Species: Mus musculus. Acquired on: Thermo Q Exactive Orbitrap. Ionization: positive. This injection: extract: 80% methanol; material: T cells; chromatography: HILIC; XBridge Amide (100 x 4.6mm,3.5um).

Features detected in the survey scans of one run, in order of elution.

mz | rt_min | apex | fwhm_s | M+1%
818.6035 | 3.62 | 1.9e5 | 7 | -
830.5687 | 3.62 | 1.8e5 | 7 | -
666.5056 | 3.62 | 1.2e5 | 7 | -
790.5719 | 3.62 | 1.1e5 | 7 | -
132.1086 | 3.62 | 8.5e4 | 31 | -
302.2323 | 3.62 | 5.9e4 | 12 | -
276.1340 | 3.62 | 3.7e4 | 29 | -
130.0498 | 3.62 | 3.2e4 | 21 | -
804.5516 | 3.65 | 2.7e5 | 7 | 54
196.0968 | 3.65 | 2.5e5 | 8 | -
766.5728 | 3.65 | 2.4e5 | 7 | 61
246.1521 | 3.65 | 2.3e5 | 7 | -
864.6452 | 3.65 | 2.0e5 | 10 | 53
774.5408 | 3.65 | 1.9e5 | 8 | -
848.5539 | 3.65 | 1.8e5 | 7 | -
822.6342 | 3.65 | 1.7e5 | 8 | -
862.6287 | 3.65 | 1.4e5 | 7 | -
810.6773 | 3.65 | 1.2e5 | 14 | 62
822.5975 | 3.65 | 9.9e4 | 8 | -
372.3466 | 3.65 | 9.9e4 | 7 | -
784.6613 | 3.65 | 9.4e4 | 15 | 51
820.5815 | 3.65 | 7.0e4 | 7 | -
138.1024 | 3.65 | 6.9e4 | 39 | -
193.1445 | 3.65 | 5.4e4 | 19 | -
342.3726 | 3.67 | 3.3e5 | 8 | -
86.9512 | 3.67 | 2.7e5 | 7 | -
776.5561 | 3.67 | 2.7e5 | 7 | 54
90.0658 | 3.67 | 1.9e5 | 7 | -
798.5968 | 3.67 | 1.8e5 | 8 | 49
86.9497 | 3.67 | 1.5e5 | 7 | -
824.5544 | 3.67 | 1.4e5 | 8 | -
824.6488 | 3.67 | 1.4e5 | 12 | -
778.5370 | 3.67 | 1.3e5 | 8 | -
87.0627 | 3.67 | 1.2e5 | 8 | -
742.5716 | 3.67 | 1.2e5 | 8 | 74
824.6127 | 3.67 | 7.8e4 | 7 | -
798.5382 | 3.70 | 4.6e5 | 7 | 32
84.2830 | 3.70 | 3.4e5 | 8 | -
754.5352 | 3.70 | 3.2e5 | 10 | -
84.3960 | 3.70 | 2.8e5 | 7 | -
87.3976 | 3.70 | 2.7e5 | 7 | -
755.5386 | 3.70 | 2.6e5 | 7 | -
778.5712 | 3.70 | 2.5e5 | 13 | 54
790.5382 | 3.70 | 2.3e5 | 7 | -
87.5106 | 3.70 | 2.0e5 | 8 | -
716.5574 | 3.70 | 1.9e5 | 8 | -
796.5232 | 3.70 | 1.9e5 | 7 | -
800.6132 | 3.70 | 1.9e5 | 10 | 63
84.3946 | 3.70 | 1.3e5 | 8 | -
866.6592 | 3.70 | 1.2e5 | 8 | 56
82.9540 | 3.70 | 6.8e4 | 7 | -
133.0793 | 3.70 | 4.6e4 | 39 | -
102.0661 | 3.70 | 3.1e4 | 37 | -
81.5053 | 3.73 | 4.6e5 | 8 | -
764.5206 | 3.73 | 3.4e5 | 7 | 42
84.6185 | 3.73 | 3.3e5 | 8 | -
770.5078 | 3.73 | 3.1e5 | 8 | 55
81.5040 | 3.73 | 2.3e5 | 8 | -
690.5405 | 3.73 | 2.1e5 | 7 | -
728.5201 | 3.73 | 1.7e5 | 8 | 45
84.7313 | 3.73 | 1.1e5 | 7 | -
190.1443 | 3.73 | 1.0e5 | 7 | -
84.7299 | 3.73 | 8.7e4 | 7 | -
83.0668 | 3.73 | 6.0e4 | 7 | -
731.5747 | 3.73 | 4.7e4 | 30 | -
794.5661 | 3.76 | 3.8e5 | 10 | 48
796.5817 | 3.76 | 3.7e5 | 13 | 52
78.5019 | 3.76 | 2.6e5 | 7 | -
780.5868 | 3.76 | 2.4e5 | 8 | 46
772.5214 | 3.76 | 2.3e5 | 5 | -
81.6165 | 3.76 | 2.2e5 | 8 | -
81.7293 | 3.76 | 2.1e5 | 7 | -
78.6147 | 3.76 | 1.9e5 | 7 | -
775.6381 | 3.76 | 1.8e5 | 8 | -
702.5054 | 3.76 | 1.8e5 | 8 | -
728.5560 | 3.76 | 1.7e5 | 8 | -
744.4945 | 3.76 | 1.5e5 | 10 | -
812.6936 | 3.76 | 9.2e4 | 18 | -
245.1282 | 3.76 | 5.1e4 | 29 | -
156.1018 | 3.76 | 4.2e4 | 29 | -
692.5210 | 3.78 | 4.4e5 | 7 | 38
690.5061 | 3.78 | 4.4e5 | 5 | -
716.5213 | 3.78 | 4.4e5 | 7 | 33
742.5360 | 3.78 | 3.5e5 | 8 | 49
774.6333 | 3.78 | 2.3e5 | 12 | -
674.5098 | 3.78 | 2.2e5 | 8 | -
156.1382 | 3.78 | 1.2e5 | 17 | -
802.6282 | 3.78 | 7.9e4 | 8 | -
841.6465 | 3.78 | 4.9e4 | 10 | -
338.1417 | 3.81 | 2.4e5 | 7 | -
776.5796 | 3.81 | 2.2e5 | 7 | -
814.5576 | 3.81 | 1.7e5 | 7 | -
730.5716 | 3.81 | 1.5e5 | 10 | -
231.1434 | 3.81 | 7.7e4 | 10 | -
300.2012 | 3.84 | 4.5e5 | 24 | -
365.1566 | 3.84 | 3.8e5 | 20 | -
454.2926 | 3.84 | 3.6e5 | 5 | -
414.2149 | 3.84 | 3.5e5 | 12 | -
438.2975 | 3.84 | 3.2e5 | 5 | -
300.2893 | 3.84 | 2.8e5 | 7 | -
